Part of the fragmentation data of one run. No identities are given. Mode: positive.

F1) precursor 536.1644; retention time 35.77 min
|| peak_mz || I ||
|| 147.065 || 3 ||
|| 149.045 || 51 ||
|| 167.055 || 14 ||
|| 221.084 || 10 ||
|| 223.063 || 10 ||
|| 225.042 || 4 ||
|| 239.094 || 7 ||
|| 281.050 || 60 ||
|| 299.061 || 100 ||
|| 326.965 || 5 ||
|| 341.017 || 9 ||
|| 344.976 || 20 ||
|| 359.028 || 17 ||
|| 415.036 || 47 ||

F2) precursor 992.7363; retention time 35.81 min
|| peak_mz || I ||
|| 259.277 || 17 ||
|| 277.169 || 58 ||
|| 295.276 || 57 ||
|| 333.253 || 21 ||
|| 351.287 || 36 ||
|| 369.347 || 21 ||
|| 405.316 || 10 ||
|| 425.360 || 12 ||
|| 489.442 || 13 ||
|| 515.443 || 36 ||
|| 517.427 || 18 ||
|| 533.509 || 22 ||
|| 535.485 || 43 ||
|| 543.562 || 10 ||
|| 553.497 || 14 ||
|| 561.547 || 13 ||
|| 627.546 || 59 ||
|| 645.598 || 100 ||
|| 663.648 || 23 ||
|| 811.782 || 14 ||
|| 974.950 || 12 ||
|| 975.910 || 30 ||

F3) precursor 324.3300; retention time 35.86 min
|| peak_mz || I ||
|| 109.111 || 14 ||
|| 111.151 || 18 ||
|| 114.122 || 14 ||
|| 123.136 || 11 ||
|| 142.127 || 13 ||
|| 156.034 || 15 ||
|| 198.179 || 17 ||
|| 212.165 || 11 ||
|| 226.235 || 17 ||
|| 236.201 || 10 ||
|| 240.293 || 21 ||
|| 254.322 || 19 ||
|| 266.303 || 8 ||
|| 267.143 || 8 ||
|| 268.243 || 20 ||
|| 275.310 || 11 ||
|| 279.209 || 13 ||
|| 281.216 || 9 ||
|| 282.309 || 10 ||
|| 283.154 || 9 ||
|| 306.319 || 100 ||
|| 307.279 || 53 ||

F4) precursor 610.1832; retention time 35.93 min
|| peak_mz || I ||
|| 149.045 || 16 ||
|| 167.055 || 4 ||
|| 221.084 || 25 ||
|| 239.094 || 15 ||
|| 266.998 || 4 ||
|| 281.050 || 12 ||
|| 285.009 || 27 ||
|| 299.061 || 21 ||
|| 344.976 || 5 ||
|| 355.069 || 100 ||
|| 400.984 || 10 ||
|| 415.035 || 10 ||
|| 418.994 || 7 ||

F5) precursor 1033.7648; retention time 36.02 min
|| peak_mz || I ||
|| 475.125 || 17 ||
|| 549.460 || 16 ||
|| 667.900 || 25 ||
|| 678.256 || 19 ||
|| 706.184 || 18 ||
|| 716.385 || 16 ||
|| 717.707 || 19 ||
|| 751.682 || 15 ||
|| 824.529 || 17 ||
|| 911.520 || 29 ||
|| 913.589 || 100 ||
|| 948.552 || 19 ||
|| 949.586 || 41 ||
|| 953.846 || 36 ||
|| 959.063 || 28 ||
|| 971.473 || 33 ||
|| 975.849 || 23 ||
|| 998.006 || 48 ||
|| 998.823 || 34 ||
|| 1002.859 || 17 ||
|| 1015.920 || 39 ||
|| 1016.869 || 16 ||

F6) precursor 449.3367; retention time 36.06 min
|| peak_mz || I ||
|| 123.029 || 10 ||
|| 151.135 || 4 ||
|| 307.274 || 4 ||
|| 323.396 || 5 ||
|| 335.379 || 4 ||
|| 337.337 || 4 ||
|| 347.347 || 4 ||
|| 361.364 || 5 ||
|| 371.214 || 5 ||
|| 375.416 || 6 ||
|| 377.353 || 4 ||
|| 389.336 || 14 ||
|| 391.370 || 9 ||
|| 393.277 || 10 ||
|| 403.458 || 6 ||
|| 404.457 || 4 ||
|| 413.444 || 10 ||
|| 417.416 || 6 ||
|| 419.400 || 31 ||
|| 430.527 || 4 ||
|| 431.429 || 100 ||
|| 432.326 || 16 ||

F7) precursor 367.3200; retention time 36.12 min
|| peak_mz || I ||
|| 95.051 || 6 ||
|| 109.097 || 8 ||
|| 111.133 || 7 ||
|| 123.152 || 11 ||
|| 125.116 || 8 ||
|| 137.162 || 8 ||
|| 149.155 || 9 ||
|| 191.135 || 11 ||
|| 205.171 || 5 ||
|| 226.261 || 6 ||
|| 227.265 || 6 ||
|| 268.277 || 6 ||
|| 269.314 || 6 ||
|| 270.340 || 8 ||
|| 283.301 || 6 ||
|| 293.334 || 6 ||
|| 309.335 || 6 ||
|| 311.297 || 12 ||
|| 321.378 || 11 ||
|| 331.325 || 27 ||
|| 339.419 || 7 ||
|| 349.322 || 100 ||

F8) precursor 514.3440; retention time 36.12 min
|| peak_mz || I ||
|| 252.114 || 15 ||
|| 270.125 || 11 ||
|| 326.187 || 5 ||
|| 346.156 || 10 ||
|| 402.218 || 100 ||
|| 441.254 || 3 ||
|| 458.281 || 75 ||
|| 514.344 || 43 ||

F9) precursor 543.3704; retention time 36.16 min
|| peak_mz || I ||
|| 403.437 || 6 ||
|| 412.489 || 6 ||
|| 413.301 || 7 ||
|| 431.442 || 8 ||
|| 441.332 || 7 ||
|| 449.332 || 6 ||
|| 455.434 || 6 ||
|| 459.350 || 6 ||
|| 467.518 || 11 ||
|| 482.400 || 6 ||
|| 483.385 || 24 ||
|| 484.521 || 6 ||
|| 485.488 || 11 ||
|| 487.357 || 53 ||
|| 497.495 || 9 ||
|| 498.674 || 11 ||
|| 507.425 || 15 ||
|| 508.468 || 19 ||
|| 511.566 || 7 ||
|| 524.634 || 22 ||
|| 525.512 || 100 ||
|| 526.412 || 65 ||

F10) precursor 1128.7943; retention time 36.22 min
|| peak_mz || I ||
|| 227.189 || 12 ||
|| 255.211 || 100 ||
|| 359.402 || 4 ||
|| 387.399 || 4 ||
|| 531.478 || 3 ||
|| 885.744 || 6 ||
|| 1110.891 || 5 ||
|| 1111.850 || 33 ||

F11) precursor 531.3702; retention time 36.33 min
|| peak_mz || I ||
|| 209.163 || 6 ||
|| 221.229 || 16 ||
|| 367.443 || 7 ||
|| 401.184 || 8 ||
|| 419.443 || 12 ||
|| 455.426 || 11 ||
|| 457.380 || 21 ||
|| 458.478 || 6 ||
|| 471.362 || 34 ||
|| 473.571 || 20 ||
|| 475.406 || 75 ||
|| 486.392 || 24 ||
|| 487.469 || 10 ||
|| 489.534 || 7 ||
|| 495.533 || 13 ||
|| 496.553 || 9 ||
|| 499.474 || 9 ||
|| 501.322 || 7 ||
|| 512.608 || 25 ||
|| 513.504 || 100 ||
|| 514.439 || 18 ||
|| 523.001 || 7 ||

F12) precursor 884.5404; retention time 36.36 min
|| peak_mz || I ||
|| 106.893 || 10 ||
|| 121.029 || 7 ||
|| 161.827 || 7 ||
|| 184.073 || 36 ||
|| 223.972 || 12 ||
|| 227.200 || 100 ||
|| 255.232 || 12 ||
|| 304.077 || 9 ||
|| 330.304 || 7 ||
|| 664.439 || 6 ||
|| 678.831 || 6 ||
|| 797.505 || 43 ||
|| 827.824 || 7 ||

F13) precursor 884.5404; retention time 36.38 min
|| peak_mz || I ||
|| 227.197 || 53 ||
|| 284.034 || 17 ||
|| 340.271 || 17 ||
|| 342.374 || 11 ||
|| 363.311 || 11 ||
|| 595.737 || 11 ||
|| 624.716 || 72 ||
|| 642.681 || 11 ||
|| 652.597 || 20 ||
|| 699.801 || 36 ||
|| 741.495 || 10 ||
|| 797.668 || 100 ||
|| 798.747 || 12 ||
|| 799.780 || 26 ||
|| 821.772 || 15 ||
|| 824.988 || 30 ||
|| 826.076 || 15 ||
|| 850.772 || 14 ||
|| 854.537 || 11 ||
|| 866.640 || 71 ||
|| 867.709 || 31 ||
|| 869.884 || 10 ||

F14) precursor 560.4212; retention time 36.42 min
|| peak_mz || I ||
|| 441.350 || 17 ||
|| 442.365 || 19 ||
|| 448.483 || 8 ||
|| 473.355 || 100 ||
|| 474.561 || 7 ||
|| 475.409 || 8 ||
|| 498.561 || 13 ||
|| 499.543 || 7 ||
|| 500.440 || 8 ||
|| 501.789 || 9 ||
|| 502.578 || 32 ||
|| 503.426 || 14 ||
|| 504.412 || 18 ||
|| 514.599 || 8 ||
|| 515.520 || 17 ||
|| 516.509 || 14 ||
|| 517.720 || 8 ||
|| 524.586 || 15 ||
|| 525.418 || 18 ||
|| 541.657 || 43 ||
|| 542.542 || 84 ||
|| 543.539 || 59 ||

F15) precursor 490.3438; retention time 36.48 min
|| peak_mz || I ||
|| 123.052 || 5 ||
|| 329.349 || 5 ||
|| 350.421 || 5 ||
|| 378.338 || 4 ||
|| 402.116 || 7 ||
|| 405.242 || 8 ||
|| 419.509 || 5 ||
|| 430.440 || 9 ||
|| 431.454 || 8 ||
|| 432.429 || 19 ||
|| 433.360 || 4 ||
|| 434.505 || 9 ||
|| 444.468 || 4 ||
|| 446.225 || 4 ||
|| 447.008 || 5 ||
|| 448.537 || 4 ||
|| 454.326 || 7 ||
|| 455.353 || 23 ||
|| 462.514 || 6 ||
|| 472.396 || 100 ||
|| 473.389 || 64 ||
|| 481.471 || 7 ||

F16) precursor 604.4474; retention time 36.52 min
|| peak_mz || I ||
|| 132.080 || 100 ||
|| 321.303 || 7 ||
|| 399.380 || 6 ||
|| 459.317 || 7 ||
|| 484.884 || 7 ||
|| 512.842 || 8 ||
|| 516.608 || 7 ||
|| 517.518 || 9 ||
|| 519.445 || 10 ||
|| 530.440 || 7 ||
|| 534.003 || 7 ||
|| 541.464 || 6 ||
|| 544.419 || 13 ||
|| 545.532 || 11 ||
|| 546.438 || 7 ||
|| 547.315 || 7 ||
|| 558.838 || 7 ||
|| 569.559 || 8 ||
|| 572.578 || 6 ||
|| 585.594 || 14 ||
|| 586.543 || 71 ||
|| 587.582 || 62 ||

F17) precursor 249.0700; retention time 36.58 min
|| peak_mz || I ||
|| 118.071 || 23 ||
|| 132.136 || 100 ||
|| 191.143 || 4 ||
|| 231.128 || 14 ||

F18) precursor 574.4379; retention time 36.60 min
|| peak_mz || I ||
|| 227.212 || 34 ||
|| 228.201 || 12 ||
|| 255.262 || 43 ||
|| 256.300 || 7 ||
|| 283.310 || 8 ||
|| 311.389 || 19 ||
|| 427.395 || 12 ||
|| 455.417 || 7 ||
|| 473.355 || 48 ||
|| 475.432 || 6 ||
|| 476.415 || 6 ||
|| 514.457 || 7 ||
|| 515.444 || 37 ||
|| 516.425 || 100 ||
|| 517.407 || 18 ||
|| 518.415 || 15 ||
|| 529.448 || 7 ||
|| 539.486 || 11 ||
|| 555.579 || 25 ||
|| 556.526 || 63 ||
|| 557.518 || 33 ||
|| 565.470 || 7 ||

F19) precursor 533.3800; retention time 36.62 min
|| peak_mz || I ||
|| 445.362 || 4 ||
|| 459.424 || 4 ||
|| 472.764 || 4 ||
|| 473.469 || 30 ||
|| 474.375 || 100 ||
|| 475.389 || 11 ||
|| 477.227 || 5 ||
|| 489.497 || 4 ||
|| 501.501 || 4 ||
|| 514.526 || 6 ||
|| 515.472 || 46 ||
|| 516.380 || 8 ||

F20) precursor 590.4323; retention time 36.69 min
|| peak_mz || I ||
|| 447.274 || 4 ||
|| 530.364 || 10 ||
|| 531.309 || 3 ||
|| 532.547 || 6 ||
|| 545.615 || 4 ||
|| 572.461 || 36 ||
|| 573.459 || 100 ||

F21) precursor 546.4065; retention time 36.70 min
|| peak_mz || I ||
|| 95.086 || 7 ||
|| 121.064 || 7 ||
|| 123.080 || 9 ||
|| 133.085 || 24 ||
|| 165.090 || 10 ||
|| 177.112 || 5 ||
|| 209.116 || 5 ||
|| 210.185 || 5 ||
|| 227.211 || 5 ||
|| 247.205 || 11 ||
|| 291.231 || 18 ||
|| 305.119 || 4 ||
|| 307.107 || 6 ||
|| 308.114 || 5 ||
|| 361.191 || 64 ||
|| 363.172 || 25 ||
|| 364.174 || 42 ||
|| 417.254 || 100 ||
|| 420.237 || 16 ||
|| 473.317 || 48 ||
|| 490.276 || 5 ||
|| 527.443 || 6 ||

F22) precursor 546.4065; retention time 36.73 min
|| peak_mz || I ||
|| 420.336 || 3 ||
|| 457.505 || 3 ||
|| 473.347 || 100 ||
|| 474.019 || 6 ||
|| 476.479 || 4 ||
|| 489.400 || 4 ||
|| 490.428 || 13 ||
|| 527.540 || 8 ||
|| 528.524 || 22 ||
|| 529.439 || 54 ||

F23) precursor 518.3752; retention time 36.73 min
|| peak_mz || I ||
|| 361.192 || 65 ||
|| 417.254 || 100 ||
|| 473.317 || 51 ||

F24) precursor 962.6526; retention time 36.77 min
|| peak_mz || I ||
|| 361.347 || 29 ||
|| 561.356 || 26 ||
|| 649.365 || 22 ||
|| 679.246 || 26 ||
|| 698.754 || 26 ||
|| 699.647 || 22 ||
|| 700.350 || 17 ||
|| 732.569 || 30 ||
|| 813.742 || 19 ||
|| 816.692 || 19 ||
|| 871.477 || 96 ||
|| 875.688 || 37 ||
|| 877.577 || 35 ||
|| 888.407 || 21 ||
|| 900.765 || 35 ||
|| 904.825 || 18 ||
|| 913.719 || 21 ||
|| 918.896 || 19 ||
|| 919.650 || 27 ||
|| 927.553 || 22 ||
|| 944.748 || 100 ||
|| 945.756 || 30 ||

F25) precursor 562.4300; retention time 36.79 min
|| peak_mz || I ||
|| 279.129 || 4 ||
|| 329.083 || 9 ||
|| 432.900 || 4 ||
|| 467.140 || 100 ||
|| 473.457 || 4 ||
|| 474.417 || 9 ||
|| 475.412 || 15 ||
|| 476.401 || 7 ||
|| 477.291 || 4 ||
|| 502.406 || 12 ||
|| 503.487 || 7 ||
|| 504.486 || 11 ||
|| 506.200 || 4 ||
|| 516.516 || 8 ||
|| 517.565 || 6 ||
|| 518.454 || 7 ||
|| 527.209 || 14 ||
|| 530.541 || 7 ||
|| 535.670 || 4 ||
|| 543.649 || 16 ||
|| 544.534 || 69 ||
|| 545.498 || 31 ||

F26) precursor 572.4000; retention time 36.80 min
|| peak_mz || I ||
|| 100.112 || 16 ||
|| 402.218 || 19 ||
|| 417.253 || 6 ||
|| 458.281 || 46 ||
|| 514.344 || 100 ||
|| 572.392 || 9 ||

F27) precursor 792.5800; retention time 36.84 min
|| peak_mz || I ||
|| 199.114 || 7 ||
|| 227.183 || 100 ||
|| 255.198 || 13 ||
|| 487.416 || 3 ||
|| 606.774 || 3 ||
|| 607.663 || 16 ||
|| 774.681 || 6 ||
|| 775.644 || 36 ||
|| 792.570 || 3 ||

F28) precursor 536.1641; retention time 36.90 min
|| peak_mz || I ||
|| 147.065 || 3 ||
|| 149.045 || 55 ||
|| 167.055 || 14 ||
|| 221.084 || 10 ||
|| 223.063 || 10 ||
|| 225.042 || 4 ||
|| 239.095 || 7 ||
|| 281.051 || 64 ||
|| 299.061 || 100 ||
|| 326.965 || 5 ||
|| 341.017 || 9 ||
|| 344.976 || 21 ||
|| 359.028 || 16 ||
|| 415.036 || 44 ||

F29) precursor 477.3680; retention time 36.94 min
|| peak_mz || I ||
|| 109.096 || 4 ||
|| 123.031 || 5 ||
|| 151.085 || 11 ||
|| 193.223 || 4 ||
|| 209.229 || 4 ||
|| 364.233 || 6 ||
|| 365.236 || 7 ||
|| 417.293 || 5 ||
|| 419.349 || 13 ||
|| 420.294 || 30 ||
|| 421.289 || 56 ||
|| 431.490 || 5 ||
|| 433.437 || 3 ||
|| 441.325 || 10 ||
|| 458.542 || 9 ||
|| 459.452 || 100 ||
|| 460.327 || 20 ||

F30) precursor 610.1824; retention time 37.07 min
|| peak_mz || I ||
|| 149.045 || 46 ||
|| 167.055 || 12 ||
|| 221.084 || 51 ||
|| 225.042 || 8 ||
|| 239.094 || 32 ||
|| 266.998 || 13 ||
|| 268.977 || 4 ||
|| 281.050 || 28 ||
|| 285.009 || 96 ||
|| 299.061 || 48 ||
|| 326.964 || 3 ||
|| 344.975 || 16 ||
|| 355.069 || 100 ||
|| 359.028 || 4 ||
|| 400.984 || 26 ||
|| 415.035 || 8 ||
|| 418.994 || 17 ||

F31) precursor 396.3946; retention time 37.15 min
|| peak_mz || I ||
|| 112.131 || 3 ||
|| 123.112 || 3 ||
|| 137.019 || 3 ||
|| 211.219 || 3 ||
|| 249.276 || 4 ||
|| 250.274 || 3 ||
|| 279.252 || 4 ||
|| 295.301 || 3 ||
|| 309.266 || 7 ||
|| 310.319 || 7 ||
|| 322.301 || 3 ||
|| 323.380 || 7 ||
|| 350.408 || 11 ||
|| 351.402 || 5 ||
|| 354.440 || 6 ||
|| 360.378 || 14 ||
|| 361.297 || 7 ||
|| 364.389 || 16 ||
|| 368.397 || 24 ||
|| 378.333 || 100 ||
|| 379.421 || 31 ||

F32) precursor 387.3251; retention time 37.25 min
|| peak_mz || I ||
|| 173.114 || 10 ||
|| 201.123 || 100 ||
|| 201.840 || 4 ||
|| 219.120 || 10 ||
|| 331.313 || 4 ||
|| 369.250 || 21 ||
|| 370.304 || 13 ||

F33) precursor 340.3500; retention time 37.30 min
|| peak_mz || I ||
|| 269.314 || 3 ||
|| 282.299 || 15 ||
|| 283.341 || 3 ||
|| 304.315 || 52 ||
|| 305.322 || 24 ||
|| 321.372 || 5 ||
|| 322.356 || 100 ||
|| 323.349 || 44 ||

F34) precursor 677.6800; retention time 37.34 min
|| peak_mz || I ||
|| 322.332 || 5 ||
|| 338.387 || 49 ||
|| 339.387 || 100 ||
|| 340.392 || 59 ||
|| 659.573 || 7 ||

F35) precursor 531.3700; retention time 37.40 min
|| peak_mz || I ||
|| 390.329 || 6 ||
|| 403.432 || 11 ||
|| 418.456 || 22 ||
|| 419.418 || 15 ||
|| 431.503 || 5 ||
|| 437.886 || 6 ||
|| 443.354 || 9 ||
|| 445.399 || 5 ||
|| 455.403 || 7 ||
|| 457.314 || 9 ||
|| 459.424 || 16 ||
|| 471.386 || 20 ||
|| 473.521 || 15 ||
|| 475.304 || 66 ||
|| 488.365 || 5 ||
|| 495.439 || 7 ||
|| 496.537 || 6 ||
|| 499.542 || 5 ||
|| 512.567 || 10 ||
|| 513.497 || 100 ||
|| 514.310 || 11 ||
|| 522.751 || 9 ||

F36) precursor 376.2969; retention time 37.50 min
|| peak_mz || I ||
|| 99.044 || 32 ||
|| 106.891 || 36 ||
|| 109.101 || 100 ||
|| 111.000 || 31 ||
|| 123.081 || 43 ||
|| 123.117 || 70 ||
|| 124.086 || 27 ||
|| 179.790 || 30 ||
|| 211.913 || 29 ||
|| 218.941 || 34 ||
|| 320.113 || 87 ||
|| 358.237 || 38 ||
|| 358.345 || 73 ||
|| 374.274 || 42 ||

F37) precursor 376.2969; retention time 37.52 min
|| peak_mz || I ||
|| 95.121 || 14 ||
|| 119.151 || 10 ||
|| 152.186 || 8 ||
|| 157.182 || 18 ||
|| 163.210 || 17 ||
|| 165.161 || 10 ||
|| 195.094 || 10 ||
|| 207.221 || 16 ||
|| 208.213 || 13 ||
|| 246.250 || 10 ||
|| 255.294 || 10 ||
|| 263.301 || 11 ||
|| 292.280 || 9 ||
|| 302.245 || 8 ||
|| 316.300 || 18 ||
|| 330.385 || 10 ||
|| 331.336 || 9 ||
|| 332.274 || 11 ||
|| 341.186 || 38 ||
|| 357.358 || 18 ||
|| 358.308 || 76 ||
|| 359.171 || 100 ||

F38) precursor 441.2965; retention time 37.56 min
|| peak_mz || I ||
|| 269.327 || 18 ||
|| 281.273 || 7 ||
|| 283.353 || 12 ||
|| 301.317 || 11 ||
|| 309.227 || 8 ||
|| 311.245 || 10 ||
|| 315.263 || 100 ||
|| 325.141 || 7 ||
|| 329.302 || 7 ||
|| 339.345 || 7 ||
|| 353.333 || 9 ||
|| 357.251 || 12 ||
|| 367.266 || 11 ||
|| 380.346 || 7 ||
|| 381.432 || 24 ||
|| 383.436 || 16 ||
|| 385.400 || 59 ||
|| 405.371 || 29 ||
|| 406.264 || 7 ||
|| 413.425 || 9 ||
|| 423.394 || 88 ||
|| 424.427 || 53 ||

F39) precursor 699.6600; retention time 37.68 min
|| peak_mz || I ||
|| 184.058 || 26 ||
|| 221.041 || 16 ||
|| 362.312 || 10 ||
|| 370.233 || 7 ||
|| 381.384 || 11 ||
|| 388.285 || 15 ||
|| 509.350 || 7 ||
|| 579.540 || 32 ||
|| 582.355 || 8 ||
|| 588.601 || 7 ||
|| 601.642 || 100 ||
|| 602.520 || 10 ||
|| 637.506 || 7 ||
|| 639.535 || 17 ||
|| 640.574 || 13 ||
|| 641.601 || 26 ||
|| 655.535 || 12 ||
|| 663.784 || 9 ||
|| 669.546 || 9 ||
|| 681.586 || 53 ||
|| 682.582 || 39 ||
|| 683.469 || 16 ||

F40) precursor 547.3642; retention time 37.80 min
|| peak_mz || I ||
|| 210.153 || 4 ||
|| 237.241 || 7 ||
|| 293.259 || 5 ||
|| 335.245 || 4 ||
|| 389.296 || 4 ||
|| 435.474 || 5 ||
|| 459.404 || 11 ||
|| 471.424 || 4 ||
|| 473.524 || 14 ||
|| 487.452 || 9 ||
|| 489.459 || 13 ||
|| 490.417 || 6 ||
|| 491.450 || 11 ||
|| 501.558 || 8 ||
|| 511.482 || 11 ||
|| 512.546 || 6 ||
|| 515.516 || 6 ||
|| 522.130 || 5 ||
|| 528.618 || 20 ||
|| 529.527 || 100 ||
|| 530.415 || 49 ||
|| 538.715 || 5 ||

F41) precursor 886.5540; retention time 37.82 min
|| peak_mz || I ||
|| 361.303 || 13 ||
|| 485.198 || 54 ||
|| 509.358 || 61 ||
|| 548.787 || 13 ||
|| 625.488 || 17 ||
|| 626.577 || 66 ||
|| 685.655 || 12 ||
|| 701.680 || 39 ||
|| 703.620 || 20 ||
|| 719.637 || 17 ||
|| 760.568 || 14 ||
|| 799.657 || 41 ||
|| 800.645 || 27 ||
|| 809.591 || 15 ||
|| 826.971 || 20 ||
|| 827.764 || 61 ||
|| 829.581 || 15 ||
|| 844.802 || 11 ||
|| 850.749 || 12 ||
|| 868.588 || 100 ||
|| 869.498 || 27 ||
|| 870.308 || 14 ||

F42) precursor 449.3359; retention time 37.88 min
|| peak_mz || I ||
|| 123.123 || 5 ||
|| 140.115 || 3 ||
|| 151.111 || 4 ||
|| 191.112 || 4 ||
|| 347.302 || 5 ||
|| 349.405 || 4 ||
|| 375.450 || 4 ||
|| 389.287 || 7 ||
|| 390.377 || 5 ||
|| 391.432 || 8 ||
|| 392.364 || 8 ||
|| 393.323 || 6 ||
|| 403.469 || 5 ||
|| 405.462 || 4 ||
|| 413.454 || 11 ||
|| 417.445 || 6 ||
|| 421.428 || 4 ||
|| 431.390 || 100 ||
|| 432.428 || 11 ||
|| 433.196 || 6 ||

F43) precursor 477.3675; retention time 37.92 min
|| peak_mz || I ||
|| 140.037 || 5 ||
|| 151.117 || 5 ||
|| 251.158 || 3 ||
|| 321.221 || 3 ||
|| 333.316 || 3 ||
|| 335.351 || 4 ||
|| 401.676 || 4 ||
|| 405.427 || 4 ||
|| 415.332 || 4 ||
|| 417.374 || 8 ||
|| 419.394 || 9 ||
|| 420.466 || 6 ||
|| 421.303 || 22 ||
|| 431.418 || 6 ||
|| 433.463 || 5 ||
|| 441.744 || 8 ||
|| 445.501 || 9 ||
|| 459.489 || 100 ||
|| 460.418 || 31 ||

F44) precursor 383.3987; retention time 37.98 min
|| peak_mz || I ||
|| 123.105 || 6 ||
|| 253.161 || 10 ||
|| 267.267 || 5 ||
|| 269.231 || 9 ||
|| 281.233 || 5 ||
|| 283.327 || 5 ||
|| 284.342 || 7 ||
|| 309.195 || 8 ||
|| 310.360 || 5 ||
|| 311.380 || 17 ||
|| 323.254 || 25 ||
|| 325.273 || 7 ||
|| 327.249 || 5 ||
|| 338.351 || 19 ||
|| 341.404 || 10 ||
|| 347.341 || 6 ||
|| 349.321 || 7 ||
|| 351.341 || 65 ||
|| 352.044 || 9 ||
|| 355.437 || 11 ||
|| 365.318 || 100 ||
|| 366.341 || 18 ||

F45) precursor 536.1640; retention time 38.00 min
|| peak_mz || I ||
|| 147.065 || 3 ||
|| 149.045 || 50 ||
|| 167.055 || 15 ||
|| 221.084 || 12 ||
|| 223.063 || 11 ||
|| 225.042 || 4 ||
|| 239.094 || 6 ||
|| 281.050 || 59 ||
|| 299.061 || 100 ||
|| 326.965 || 5 ||
|| 341.017 || 9 ||
|| 344.975 || 21 ||
|| 359.028 || 17 ||
|| 415.035 || 46 ||

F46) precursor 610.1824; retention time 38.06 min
|| peak_mz || I ||
|| 149.045 || 16 ||
|| 167.055 || 5 ||
|| 221.084 || 25 ||
|| 239.094 || 17 ||
|| 266.998 || 4 ||
|| 281.051 || 12 ||
|| 285.009 || 28 ||
|| 299.061 || 21 ||
|| 344.975 || 5 ||
|| 355.069 || 100 ||
|| 400.984 || 11 ||
|| 415.036 || 9 ||
|| 418.994 || 7 ||

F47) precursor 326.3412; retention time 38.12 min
|| peak_mz || I ||
|| 99.128 || 7 ||
|| 186.192 || 3 ||
|| 191.150 || 4 ||
|| 222.180 || 5 ||
|| 225.137 || 7 ||
|| 239.184 || 6 ||
|| 248.276 || 4 ||
|| 251.108 || 17 ||
|| 255.164 || 7 ||
|| 263.276 || 7 ||
|| 266.306 || 10 ||
|| 267.335 || 8 ||
|| 280.313 || 8 ||
|| 281.216 || 5 ||
|| 283.232 || 5 ||
|| 290.298 || 17 ||
|| 291.150 || 5 ||
|| 294.283 || 6 ||
|| 297.141 || 4 ||
|| 308.298 || 100 ||
|| 309.276 || 39 ||
|| 318.242 || 5 ||

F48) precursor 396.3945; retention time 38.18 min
|| peak_mz || I ||
|| 298.335 || 4 ||
|| 312.329 || 6 ||
|| 323.385 || 100 ||
|| 324.322 || 10 ||
|| 336.402 || 36 ||
|| 337.419 || 4 ||
|| 338.394 || 9 ||
|| 340.299 || 5 ||
|| 350.358 || 5 ||
|| 355.187 || 4 ||
|| 361.387 || 4 ||
|| 364.345 || 7 ||
|| 368.418 || 11 ||
|| 378.413 || 71 ||
|| 379.364 || 17 ||

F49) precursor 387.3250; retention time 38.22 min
|| peak_mz || I ||
|| 173.102 || 10 ||
|| 201.180 || 100 ||
|| 219.251 || 7 ||
|| 331.337 || 4 ||
|| 369.290 || 12 ||
|| 370.347 || 13 ||

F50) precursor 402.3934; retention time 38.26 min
|| peak_mz || I ||
|| 95.108 || 4 ||
|| 97.060 || 16 ||
|| 99.107 || 9 ||
|| 109.076 || 7 ||
|| 113.151 || 5 ||
|| 115.009 || 100 ||
|| 123.167 || 6 ||
|| 129.081 || 6 ||
|| 155.176 || 6 ||
|| 191.143 || 12 ||
|| 192.189 || 4 ||
|| 283.322 || 14 ||
|| 325.238 || 9 ||
|| 342.255 || 4 ||
|| 347.207 || 4 ||
|| 356.400 || 5 ||
|| 357.406 || 4 ||
|| 358.434 || 4 ||
|| 367.352 || 10 ||
|| 384.248 || 39 ||
|| 385.219 || 47 ||
|| 402.397 || 19 ||

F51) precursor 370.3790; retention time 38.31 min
|| peak_mz || I ||
|| 256.286 || 5 ||
|| 295.251 || 3 ||
|| 296.256 || 10 ||
|| 307.287 || 4 ||
|| 310.356 || 12 ||
|| 312.346 || 4 ||
|| 313.267 || 4 ||
|| 314.379 || 10 ||
|| 324.348 || 11 ||
|| 326.369 || 5 ||
|| 328.275 || 5 ||
|| 334.305 || 4 ||
|| 335.348 || 4 ||
|| 336.357 || 5 ||
|| 338.415 || 5 ||
|| 340.373 || 10 ||
|| 342.345 || 22 ||
|| 352.359 || 100 ||
|| 353.282 || 39 ||

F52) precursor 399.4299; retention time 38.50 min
|| peak_mz || I ||
|| 128.985 || 10 ||
|| 199.036 || 16 ||
|| 231.156 || 13 ||
|| 255.162 || 55 ||
|| 269.275 || 4 ||
|| 273.197 || 18 ||
|| 299.161 || 100 ||
|| 300.168 || 6 ||
|| 311.307 || 4 ||
|| 325.347 || 4 ||
|| 341.276 || 3 ||
|| 343.386 || 3 ||
|| 381.368 || 74 ||
|| 382.346 || 8 ||

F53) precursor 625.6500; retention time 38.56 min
|| peak_mz || I ||
|| 312.303 || 50 ||
|| 313.322 || 100 ||
|| 314.330 || 54 ||
|| 341.267 || 6 ||
|| 607.456 || 7 ||
|| 608.430 || 3 ||

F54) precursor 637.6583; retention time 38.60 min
|| peak_mz || I ||
|| 312.361 || 20 ||
|| 326.364 || 100 ||
|| 581.300 || 59 ||
|| 582.293 || 7 ||
|| 619.538 || 7 ||

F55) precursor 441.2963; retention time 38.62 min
|| peak_mz || I ||
|| 221.199 || 6 ||
|| 247.197 || 8 ||
|| 269.124 || 10 ||
|| 283.214 || 9 ||
|| 287.253 || 5 ||
|| 301.210 || 6 ||
|| 311.184 || 7 ||
|| 313.236 || 5 ||
|| 315.166 || 70 ||
|| 323.309 || 5 ||
|| 325.246 || 11 ||
|| 353.329 || 8 ||
|| 357.311 || 9 ||
|| 381.289 || 19 ||
|| 383.469 || 10 ||
|| 385.336 || 32 ||
|| 397.294 || 6 ||
|| 405.318 || 14 ||
|| 413.334 || 5 ||
|| 423.374 || 100 ||
|| 424.430 || 28 ||
|| 432.975 || 10 ||

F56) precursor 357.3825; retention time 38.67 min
|| peak_mz || I ||
|| 113.133 || 5 ||
|| 115.115 || 10 ||
|| 213.179 || 4 ||
|| 227.253 || 3 ||
|| 245.156 || 27 ||
|| 269.097 || 6 ||
|| 282.327 || 3 ||
|| 283.229 || 4 ||
|| 296.893 || 11 ||
|| 301.251 || 8 ||
|| 311.297 || 3 ||
|| 312.323 || 100 ||
|| 313.193 || 3 ||
|| 321.307 || 4 ||
|| 339.266 || 30 ||
|| 340.169 || 9 ||

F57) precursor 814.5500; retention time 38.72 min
|| peak_mz || I ||
|| 184.061 || 10 ||
|| 208.995 || 4 ||
|| 484.350 || 3 ||
|| 607.699 || 7 ||
|| 629.597 || 100 ||
|| 630.503 || 4 ||
|| 673.605 || 4 ||
|| 716.789 || 7 ||
|| 727.611 || 8 ||
|| 729.729 || 3 ||
|| 751.642 || 3 ||
|| 755.637 || 7 ||
|| 778.703 || 3 ||
|| 780.711 || 6 ||
|| 796.692 || 23 ||
|| 797.728 || 4 ||

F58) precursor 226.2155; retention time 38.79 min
|| peak_mz || I ||
|| 123.164 || 6 ||
|| 141.171 || 13 ||
|| 155.154 || 4 ||
|| 166.128 || 42 ||
|| 167.156 || 100 ||
|| 168.188 || 8 ||
|| 169.218 || 6 ||
|| 208.180 || 36 ||
|| 209.205 || 32 ||

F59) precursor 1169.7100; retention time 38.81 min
|| peak_mz || I ||
|| 531.020 || 16 ||
|| 569.419 || 32 ||
|| 625.278 || 16 ||
|| 717.805 || 25 ||
|| 761.488 || 23 ||
|| 822.831 || 16 ||
|| 837.775 || 18 ||
|| 857.874 || 31 ||
|| 860.093 || 15 ||
|| 900.807 || 19 ||
|| 996.610 || 16 ||
|| 1017.439 || 17 ||
|| 1082.877 || 23 ||
|| 1084.881 || 26 ||
|| 1106.665 || 20 ||
|| 1126.033 || 65 ||
|| 1130.073 || 18 ||
|| 1138.828 || 17 ||
|| 1152.091 || 30 ||
|| 1152.910 || 32 ||
|| 1160.716 || 40 ||
|| 1169.713 || 100 ||

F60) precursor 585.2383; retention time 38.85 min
|| peak_mz || I ||
|| 211.149 || 27 ||
|| 340.030 || 17 ||
|| 566.468 || 7 ||
|| 567.623 || 35 ||
|| 568.289 || 100 ||

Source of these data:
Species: Homo sapiens
MS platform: LTQ Orbitrap Velos
Material: primary lung fibroblasts
Treatment: icMERS-CoV infection
Method: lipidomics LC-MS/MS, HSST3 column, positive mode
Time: 48 h
Project: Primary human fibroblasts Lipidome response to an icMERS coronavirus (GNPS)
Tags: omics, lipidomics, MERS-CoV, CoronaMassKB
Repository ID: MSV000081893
